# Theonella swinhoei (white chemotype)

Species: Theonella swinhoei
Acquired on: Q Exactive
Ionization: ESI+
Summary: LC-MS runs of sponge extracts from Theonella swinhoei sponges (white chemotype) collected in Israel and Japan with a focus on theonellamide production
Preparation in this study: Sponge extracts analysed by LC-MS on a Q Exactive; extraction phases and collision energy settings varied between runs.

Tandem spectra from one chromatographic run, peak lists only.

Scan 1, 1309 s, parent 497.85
105.0339 <37> 113.0601 <84> 133.0860 <83> 171.1379 <1000> 172.1412 <127> 185.1536 <30> 199.1692 <278> 200.1726 <37>

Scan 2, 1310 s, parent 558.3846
89.0603 <168> 113.0600 <45> 133.0860 <54> 171.1379 <1000> 172.1412 <115>

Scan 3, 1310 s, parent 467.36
101.0601 <37> 103.0756 <36> 105.0338 <214> 109.1017 <34> 113.0600 <258> 133.0859 <303> 169.1009 <31> 171.1377 <86> 173.0596 <81> 175.0754 <67> 177.1125 <39> 199.1690 <32> 210.2216 <44> 227.2003 <1000> 228.2038 <189> 228.2316 <52> 448.3629 <70>

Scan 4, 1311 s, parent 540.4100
113.0600 <72> 133.0860 <63> 171.1378 <1000> 172.1411 <88> 199.1691 <116> 227.2003 <199> 228.2039 <32>

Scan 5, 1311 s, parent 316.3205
55.0550 <26> 57.0707 <161> 67.0550 <38> 69.0706 <79> 70.0658 <51> 71.0863 <137> 81.0705 <83> 83.0862 <68> 85.1017 <83> 88.0762 <192> 89.0602 <32> 91.0548 <25> 93.0704 <26> 95.0860 <100> 97.1017 <56> 101.0601 <25> 106.0866 <479> 107.0845 <26> 109.1015 <72> 111.0444 <30> 111.1172 <25> 113.0599 <27> 121.1014 <41> 123.1170 <33> 133.1014 <29> 135.1169 <41> 147.1170 <23> 149.1325 <23> 163.9330 <30> 211.1479 <26> 225.0421 <23> 231.9954 <31> 250.0062 <52> 257.2472 <25> 298.3099 <57> 316.3205 <1000>

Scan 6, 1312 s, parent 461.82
105.0339 <213> 113.0602 <246> 125.0000 <334> 133.0860 <593> 149.0450 <132> 167.0555 <296> 169.0261 <131> 254.2477 <222> 272.2578 <587> 290.2326 <109> 304.2478 <251> 316.2840 <903> 317.2877 <147> 318.2616 <184> 332.2795 <193> 334.2585 <130> 342.3011 <136> 348.2740 <266> 359.0280 <1000> 360.0280 <317> 360.3105 <723> 361.0252 <237> 361.3152 <177> 362.2867 <161> 376.3044 <115> 386.3279 <124> 404.3374 <434> 430.3525 <228> 448.3629 <360>

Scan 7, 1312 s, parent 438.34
95.0862 <36> 98.9845 <38> 105.0338 <71> 113.0600 <181> 114.0916 <49> 125.0002 <32> 133.0859 <620> 141.1636 <36> 149.0232 <51> 167.0856 <38> 171.1378 <56> 173.0595 <36> 177.1120 <122> 199.1691 <123> 200.1726 <30> 227.2003 <1000> 228.2038 <173> 239.1473 <31> 254.2477 <35> 272.2582 <46> 283.1745 <30> 304.2480 <37> 316.2840 <115> 332.2782 <96> 342.2988 <32> 360.3103 <92> 386.3264 <44> 404.3367 <74> 426.2698 <36> 430.3547 <35>

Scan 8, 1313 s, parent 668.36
149.0598 <168> 151.0755 <145> 151.1117 <137> 153.0910 <122> 167.0704 <270> 169.1011 <273> 171.1169 <119> 173.0598 <1000> 174.9922 <433> 175.0755 <400> 177.1123 <219> 179.1067 <190> 185.0962 <194> 195.0807 <184> 197.0963 <186> 197.1173 <176> 211.1483 <270> 213.0912 <159> 215.1068 <135> 217.0857 <145> 219.1012 <133> 239.1279 <224> 241.0856 <120> 241.1436 <167> 243.1011 <129> 251.0001 <220> 255.1380 <216> 283.2629 <119> 285.1116 <185> 295.1693 <120> 311.2942 <122> 327.1591 <166> 359.0284 <207> 369.1695 <250> 413.1955 <120> 652.4997 <291>

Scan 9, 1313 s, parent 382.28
89.0603 <118> 133.0861 <54> 171.1379 <1000> 172.1413 <124> 227.2005 <59> 366.3731 <32>

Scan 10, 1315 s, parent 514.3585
89.0603 <130> 133.0860 <43> 171.1379 <1000> 172.1411 <118>

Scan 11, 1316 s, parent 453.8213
87.0445 <35> 89.0602 <615> 90.0636 <34> 113.0599 <62> 130.1589 <37> 133.0858 <98> 171.1378 <1000> 172.1410 <110> 199.1691 <197> 254.2482 <110> 272.2577 <140> 304.2476 <62> 316.2840 <205> 317.2885 <49> 318.2610 <53> 348.2749 <47> 360.3102 <130> 361.3135 <33> 362.2889 <43> 386.3257 <31> 404.3351 <72> 430.3525 <69> 448.3612 <72>

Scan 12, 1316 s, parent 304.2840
55.0551 <34> 56.0503 <131> 57.0707 <297> 58.0660 <134> 69.0343 <45> 69.0706 <198> 71.0863 <319> 74.0607 <244> 81.0705 <34> 83.0497 <51> 85.1018 <118> 86.0606 <50> 88.0762 <59> 95.0861 <47> 96.0813 <104> 101.0602 <148> 109.1015 <33> 111.0444 <552> 111.0812 <38> 111.1172 <359> 112.0477 <39> 112.1205 <34> 113.0600 <1000> 114.0633 <74> 118.0865 <64> 122.0814 <455> 129.0548 <190> 129.0911 <195> 157.0859 <643> 158.0891 <56> 175.0966 <37> 227.2004 <81> 256.2633 <315> 257.2667 <61> 286.2740 <31> 304.2841 <426>

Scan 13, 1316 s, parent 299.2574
55.0551 <135> 57.0707 <531> 67.0550 <184> 69.0342 <110> 69.0706 <398> 71.0863 <405> 81.0705 <407> 83.0861 <357> 85.1018 <252> 89.0603 <1000> 93.0704 <138> 95.0860 <495> 97.0653 <90> 97.1017 <294> 103.0757 <88> 105.0339 <110> 107.0859 <222> 109.1015 <310> 111.1171 <102> 121.1014 <189> 123.1170 <166> 133.0858 <370> 133.1013 <122> 135.0806 <107> 135.1169 <151> 147.1167 <85> 149.1325 <98> 211.1481 <144> 225.0426 <96> 230.8680 <178> 248.8785 <134> 276.8736 <89> 280.9047 <138> 281.0503 <99> 283.0291 <296> 284.0303 <103>

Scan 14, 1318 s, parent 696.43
149.0234 <122> 149.0598 <178> 151.0755 <151> 151.1118 <178> 153.0910 <141> 157.0860 <103> 167.0703 <291> 169.0261 <392> 169.1010 <285> 171.1168 <125> 173.0598 <1000> 174.0631 <122> 175.0755 <491> 177.1122 <275> 179.1065 <221> 185.0962 <181> 195.0806 <210> 197.0962 <193> 197.1171 <232> 211.1482 <132> 213.0524 <111> 213.0910 <150> 215.1068 <150> 217.0856 <169> 219.1012 <179> 225.1119 <103> 227.2004 <119> 239.1055 <102> 239.1276 <283> 241.0864 <138> 241.1435 <252> 243.1009 <155> 255.1382 <128> 285.1114 <233> 304.2844 <155> 311.2939 <114>

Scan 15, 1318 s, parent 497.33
113.0600 <51> 133.0860 <65> 171.1379 <1000> 172.1412 <118> 199.1692 <229>

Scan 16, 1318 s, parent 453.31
133.0860 <60> 171.1378 <1000> 172.1413 <117> 199.1691 <85> 254.2477 <36> 272.2582 <59> 316.2841 <104> 360.3105 <64> 404.3367 <33> 430.3520 <32> 448.3620 <39>

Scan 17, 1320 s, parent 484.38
105.0338 <81> 113.0600 <159> 133.0859 <444> 134.0896 <30> 171.1380 <74> 173.0595 <52> 175.0754 <54> 177.1120 <88> 227.2003 <1000> 228.2038 <207> 272.2574 <48> 288.2529 <38> 316.2845 <77> 360.3103 <48> 404.3365 <31> 448.3622 <40>

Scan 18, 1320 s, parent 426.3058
57.0707 <44> 89.0603 <115> 133.0860 <32> 171.1379 <1000> 172.1413 <119>

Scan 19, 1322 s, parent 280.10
57.0707 <157> 69.0706 <50> 72.9378 <42> 81.0705 <38> 83.0862 <46> 90.9482 <85> 95.0860 <40> 97.1017 <42> 118.9429 <482> 130.9792 <38> 136.9532 <434> 148.9899 <35> 149.0233 <894> 150.0266 <96> 158.9739 <58> 160.9895 <448> 161.9922 <32> 176.9847 <91> 177.0049 <38> 179.0001 <1000> 180.0025 <70> 197.0107 <32> 226.8934 <42> 230.8681 <43>

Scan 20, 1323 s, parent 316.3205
55.0551 <18> 57.0707 <130> 67.0550 <25> 69.0706 <56> 70.0659 <50> 71.0863 <116> 81.0705 <61> 83.0861 <54> 85.0653 <16> 85.1018 <72> 88.0763 <213> 89.0603 <24> 91.0546 <19> 93.0704 <24> 95.0860 <79> 97.1017 <41> 100.0761 <15> 105.0338 <21> 106.0866 <463> 109.1016 <51> 111.1173 <18> 113.0601 <22> 121.0651 <44> 121.1013 <31> 123.1169 <30> 133.1013 <22> 135.1168 <29> 147.1167 <15> 149.0596 <17> 149.1325 <20> 173.0597 <19> 211.1478 <24> 225.0424 <19> 250.0063 <18> 298.3098 <56> 316.3206 <1000>

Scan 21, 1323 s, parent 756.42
167.0703 <315> 169.1012 <288> 171.1169 <110> 173.0599 <1000> 174.0633 <108> 175.0756 <430> 177.1123 <216> 179.1067 <193> 183.1169 <206> 185.0963 <152> 195.0807 <206> 197.0964 <161> 197.1173 <170> 209.1330 <251> 211.1482 <152> 213.0913 <144> 215.1068 <141> 217.0860 <193> 219.1009 <192> 237.1281 <209> 239.1058 <110> 239.1278 <236> 241.0865 <115> 241.1436 <195> 243.1010 <111> 255.1380 <403> 265.1216 <123> 285.1115 <206> 327.1590 <151> 476.3952 <111> 520.4212 <198> 564.4475 <191> 608.4734 <162> 652.4996 <157> 696.5250 <145> 740.5521 <470>

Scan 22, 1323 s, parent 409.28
87.0447 <30> 89.0603 <354> 105.0339 <33> 109.1016 <34> 133.0859 <89> 149.0233 <620> 150.0266 <67> 167.0338 <61> 171.1378 <1000> 172.1412 <115> 199.1692 <368> 200.1724 <42> 227.2002 <80> 254.2477 <81> 272.2578 <121> 298.2731 <36> 304.2473 <57> 316.2841 <203> 317.2878 <49> 318.2632 <55> 342.3003 <42> 348.2737 <53> 360.3104 <172> 361.3139 <33> 362.2882 <40> 386.3260 <66> 404.3370 <129> 405.3398 <40>

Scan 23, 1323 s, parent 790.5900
167.0702 <324> 169.1010 <260> 171.1169 <117> 173.0598 <1000> 174.0634 <114> 175.0755 <442> 177.0908 <95> 177.1122 <268> 179.1065 <208> 181.0858 <137> 185.0961 <144> 189.0907 <87> 195.0804 <207> 197.0962 <170> 197.1171 <194> 211.1486 <104> 213.0914 <139> 215.1066 <118> 217.0858 <184> 219.1012 <201> 225.1117 <95> 227.2004 <638> 228.2037 <152> 237.1283 <105> 239.1057 <95> 239.1273 <246> 241.0858 <111> 241.1420 <165> 243.1008 <119> 255.1392 <109> 285.1116 <173> 367.2128 <104> 379.1754 <86> 381.1194 <90> 426.2700 <141> 602.3746 <127>

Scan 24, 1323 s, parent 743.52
167.0703 <94> 169.1011 <81> 171.1169 <36> 173.0598 <278> 174.0633 <32> 175.0756 <139> 177.1123 <73> 179.1066 <58> 185.0963 <46> 195.0807 <60> 197.0964 <54> 197.1173 <55> 211.1484 <40> 213.0912 <44> 215.1068 <45> 217.0857 <44> 219.1011 <50> 225.1122 <31> 227.2006 <1000> 228.2039 <155> 239.1280 <74> 241.0863 <36> 241.1221 <32> 241.1438 <61> 243.1013 <40> 255.1385 <34> 285.1115 <60> 319.2993 <41>

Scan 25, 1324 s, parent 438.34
105.0339 <54> 113.0600 <89> 114.0917 <47> 125.0000 <40> 133.0860 <511> 149.0233 <50> 167.0856 <85> 171.1377 <40> 177.1119 <84> 199.1694 <65> 227.2004 <1000> 228.2038 <186> 254.2474 <89> 272.2578 <198> 274.2372 <32> 304.2475 <84> 316.2841 <352> 317.2887 <40> 318.2635 <81> 332.2787 <59> 334.2581 <40> 348.2742 <92> 359.2011 <43> 360.3104 <260> 362.2899 <70> 386.3251 <44> 404.3364 <143> 430.3524 <99>

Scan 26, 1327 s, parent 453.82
113.0600 <48> 133.0859 <56> 171.1378 <1000> 172.1413 <124> 199.1692 <181> 200.1724 <30> 272.2581 <41> 316.2837 <57> 360.3102 <37> 448.3636 <33>

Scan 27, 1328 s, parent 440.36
105.0337 <99> 109.1013 <38> 113.0601 <115> 114.0915 <104> 117.0911 <48> 133.0859 <796> 134.0894 <55> 141.1638 <41> 167.0856 <145> 171.1382 <66> 177.1121 <142> 183.1376 <39> 227.2003 <1000> 228.2040 <223> 254.2475 <109> 272.2577 <209> 288.2526 <71> 304.2479 <87> 316.2839 <323> 317.2875 <68> 318.2624 <97> 332.2791 <103> 334.2576 <53> 348.2729 <117> 359.1996 <66> 360.3104 <251> 361.3141 <68> 362.2896 <77> 386.3258 <52> 404.3364 <139> 430.3519 <130>

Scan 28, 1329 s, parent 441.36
98.9846 <70> 105.0340 <106> 113.0600 <129> 114.0915 <174> 133.0859 <1000> 134.0891 <81> 167.0853 <166> 171.1380 <81> 177.1124 <169> 227.2004 <196> 228.2037 <219> 254.2478 <126> 272.2577 <322> 288.2527 <103> 304.2479 <124> 316.2841 <490> 317.2874 <107> 318.2623 <127> 332.2787 <89> 334.2574 <56> 348.2738 <159> 359.1998 <66> 360.3104 <379> 361.3131 <103> 362.2889 <93> 386.3265 <81> 404.3368 <217> 430.3516 <174>

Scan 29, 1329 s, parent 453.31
105.0338 <39> 113.0600 <48> 133.0859 <75> 171.1378 <1000> 172.1412 <116> 199.1691 <264> 200.1727 <32> 227.2000 <34> 272.2580 <40> 316.2838 <72> 360.3099 <47> 448.3626 <34>

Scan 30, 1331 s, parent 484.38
105.0339 <88> 113.0601 <155> 133.0860 <448> 134.0896 <35> 171.1378 <100> 173.0592 <48> 177.1123 <78> 227.2004 <1000> 228.2039 <192>

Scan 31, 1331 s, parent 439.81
105.0337 <113> 113.0600 <199> 114.0918 <32> 133.0860 <637> 167.0854 <167> 171.1376 <104> 173.0596 <40> 177.1120 <148> 199.1686 <90> 227.2003 <1000> 228.2041 <232> 254.2467 <32> 272.2580 <69> 288.2535 <174> 316.2836 <138> 332.2812 <157> 359.1992 <61> 360.3113 <100> 404.3365 <95> 438.1951 <30>

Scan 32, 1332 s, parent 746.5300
167.0701 <212> 169.1012 <190> 171.1165 <77> 171.1377 <79> 173.0596 <755> 174.0630 <84> 175.0755 <268> 177.0907 <72> 177.1122 <151> 179.1064 <126> 184.0729 <74> 185.0953 <128> 189.0910 <61> 195.0799 <111> 197.0956 <113> 197.1167 <137> 211.1480 <71> 213.0903 <101> 217.0856 <132> 219.1010 <99> 225.1115 <69> 227.2004 <1000> 228.2035 <252> 239.1271 <162> 241.0856 <78> 241.1204 <71> 241.1431 <109> 243.1014 <88> 249.0410 <59> 255.1376 <66> 277.1800 <61> 285.1108 <130> 367.2107 <77> 425.1458 <62> 558.3472 <98> 746.5254 <724>

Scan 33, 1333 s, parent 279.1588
57.0707 <157> 72.9377 <35> 90.9482 <79> 113.0599 <32> 118.9428 <464> 130.9790 <40> 136.9531 <496> 148.9907 <37> 149.0232 <939> 150.0265 <88> 158.9738 <84> 160.9893 <555> 176.9847 <118> 177.0048 <44> 179.0000 <1000> 180.0023 <58> 230.8680 <36>

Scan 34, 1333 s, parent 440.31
97.1014 <32> 98.9846 <38> 105.0339 <93> 113.0601 <111> 114.0915 <137> 117.0911 <40> 133.0860 <780> 134.0894 <57> 141.1637 <32> 167.0854 <102> 171.1377 <75> 173.0600 <53> 177.1119 <154> 227.2003 <1000> 228.2037 <219> 254.2468 <68> 272.2576 <127> 283.1744 <39> 288.2526 <108> 304.2477 <67> 316.2840 <196> 317.2874 <53> 318.2625 <49> 320.2413 <32> 332.2803 <58> 334.2575 <35> 348.2734 <79> 359.1999 <39> 360.3105 <152> 361.3134 <38> 362.2892 <40> 376.3053 <32> 386.3262 <43> 404.3373 <96> 430.3533 <58>

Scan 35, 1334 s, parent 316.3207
57.0707 <149> 67.0549 <22> 69.0706 <55> 70.0659 <51> 71.0863 <129> 81.0705 <53> 83.0861 <56> 85.1018 <77> 88.0763 <214> 89.0603 <30> 91.0548 <21> 93.0705 <22> 95.0861 <71> 97.1016 <40> 100.0763 <18> 105.0339 <16> 106.0866 <468> 107.0856 <19> 109.1016 <47> 113.0598 <20> 119.0857 <16> 121.0650 <25> 121.1015 <26> 123.1171 <26> 135.1169 <24> 147.1165 <16> 149.0594 <19> 173.0603 <16> 211.1483 <24> 213.9227 <16> 218.1908 <25> 225.0423 <21> 257.2470 <28> 298.3096 <53> 299.0610 <29> 316.3206 <1000>

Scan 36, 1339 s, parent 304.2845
55.0550 <35> 56.0504 <120> 57.0707 <300> 58.0660 <135> 69.0343 <46> 69.0706 <228> 71.0863 <312> 74.0607 <257> 81.0705 <39> 83.0498 <47> 83.0862 <33> 85.1018 <115> 86.0606 <55> 88.0763 <53> 95.0861 <50> 96.0813 <115> 101.0601 <144> 111.0445 <534> 111.0806 <38> 111.1172 <385> 112.0478 <34> 112.1206 <34> 113.0600 <1000> 114.0634 <68> 118.0865 <75> 122.0814 <440> 129.0548 <192> 129.0912 <189> 157.0860 <646> 158.0895 <58> 175.0965 <49> 227.2003 <76> 256.2633 <319> 257.2667 <61> 286.2735 <37> 304.2842 <447>

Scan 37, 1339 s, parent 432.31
91.0547 <30> 107.0859 <77> 119.0858 <1000> 120.0890 <107> 129.0547 <54> 133.0860 <49> 135.0805 <427> 136.0838 <47> 147.0651 <34>

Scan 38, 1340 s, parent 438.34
105.0340 <71> 113.0600 <80> 114.0916 <31> 125.0003 <47> 133.0860 <442> 141.1637 <35> 149.0232 <46> 167.0854 <107> 171.1378 <81> 173.0591 <43> 177.1121 <93> 199.1693 <49> 227.2004 <1000> 228.2038 <172> 272.2581 <47> 288.2528 <45> 316.2845 <81> 359.1988 <40> 360.3114 <58> 404.3355 <32>

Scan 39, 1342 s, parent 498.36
105.0339 <120> 113.0601 <272> 115.0869 <38> 133.0860 <151> 171.1379 <282> 172.1414 <33> 173.0594 <54> 173.0715 <36> 175.0753 <33> 185.1536 <92> 199.1692 <1000> 200.1725 <138> 227.2003 <85>

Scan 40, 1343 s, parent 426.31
89.0603 <149> 133.0860 <51> 171.1379 <1000> 172.1412 <118> 227.2002 <36> 288.2532 <35>
